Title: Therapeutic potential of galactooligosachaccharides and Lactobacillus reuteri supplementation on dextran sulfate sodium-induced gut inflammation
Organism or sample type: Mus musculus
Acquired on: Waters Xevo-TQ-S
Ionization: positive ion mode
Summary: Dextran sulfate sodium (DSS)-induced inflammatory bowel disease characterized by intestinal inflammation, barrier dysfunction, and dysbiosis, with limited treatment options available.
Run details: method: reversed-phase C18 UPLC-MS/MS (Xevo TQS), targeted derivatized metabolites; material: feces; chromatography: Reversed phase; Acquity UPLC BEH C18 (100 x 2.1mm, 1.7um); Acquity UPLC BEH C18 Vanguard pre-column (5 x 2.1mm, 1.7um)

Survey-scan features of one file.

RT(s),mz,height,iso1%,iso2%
654,280.900,3.4e3,-,-
654,535.200,2.9e3,-,-
655,451.300,1.8e4,-,-
655,563.200,9.7e3,-,-
656,583.200,4.0e4,-,-
657,479.300,9.2e3,-,-
659,561.200,4.6e3,-,-
661,583.200,2.3e4,-,-
662,507.200,3.1e6,-,-
663,479.300,5.6e3,-,-
664,559.200,1.1e4,-,-
664,561.200,3.3e3,-,-
665,563.200,1.3e4,-,-
666,451.300,6.5e3,-,-
668,535.200,5.3e4,-,-
668,563.200,7.6e3,-,-
668,280.900,4.4e3,-,-
669,561.200,6.8e3,-,-
669,583.200,7.2e4,-,-
669,559.200,2.2e4,-,-
669,538.200,6.9e3,-,-
673,583.200,6.3e5,-,-
674,451.300,3.9e3,-,-
674,507.200,1.3e4,-,-
674,563.200,5.5e3,-,-
675,559.200,4.4e6,-,-
675,561.200,1.4e5,-,-
680,479.300,1.6e4,-,-
684,583.200,1.3e4,-,-
684,559.200,1.9e5,-,-
686,538.200,1.6e7,-,-
686,507.200,6.6e3,-,-
686,535.200,6.4e6,-,-
688,451.300,3.6e3,-,-
689,561.200,5.4e6,-,-
690,563.200,1.4e5,-,-
690,559.200,4.6e4,-,-
691,451.300,6.3e3,-,-
691,507.200,6.1e3,-,-
692,479.300,8.6e3,-,-
693,535.200,5.9e4,-,-
694,280.900,3.8e3,-,-
694,451.300,1.3e4,-,-
695,507.200,1.1e4,-,-
695,479.300,2.6e3,-,-
698,535.200,1.7e4,-,-
700,451.300,9.4e3,-,-
700,561.200,7.4e4,-,-
704,479.300,1.8e3,-,-
704,563.200,2.5e6,-,-
705,538.200,1.3e4,-,-
707,479.300,3.9e3,-,-
708,535.200,2.1e3,-,-
708,538.200,5.6e3,-,-
709,559.200,3.5e3,-,-
712,535.200,3.7e3,-,-
712,563.200,1.4e4,-,-
712,561.200,3.6e3,-,-
714,507.200,6.2e3,-,-
716,538.200,5.5e3,-,-
716,559.200,4.0e3,-,-
720,451.300,1.5e3,-,-
720,559.200,4.8e3,-,-
726,563.200,2.1e4,-,-
728,535.200,9.3e3,-,-
729,563.200,1.2e4,-,-
729,451.300,3.8e3,-,-
730,479.300,4.4e3,-,-
732,507.200,1.1e4,-,-
732,559.200,1.5e4,-,-
734,563.200,2.7e3,-,-
735,559.200,4.7e3,-,-
735,535.200,2.7e3,-,-
736,507.200,6.9e3,-,-
739,538.200,3.4e3,-,-
740,451.300,3.9e3,-,-
742,559.200,1.7e4,-,-
742,561.200,4.8e3,-,-
744,479.300,4.6e3,-,-
745,561.200,1.4e3,-,-
746,535.200,2.6e3,-,-
749,535.200,2.8e4,-,-
750,559.200,5.5e3,-,-
752,563.200,3.4e3,-,-
753,507.200,3.1e3,-,-
754,583.200,9.1e3,-,-
754,538.200,5.9e3,-,-
756,535.200,2.6e3,-,-
757,479.300,2.8e3,-,-
760,538.200,6.3e3,-,-
765,538.200,1.0e4,-,-
767,535.200,7.4e3,-,-
768,583.200,3.3e3,-,-
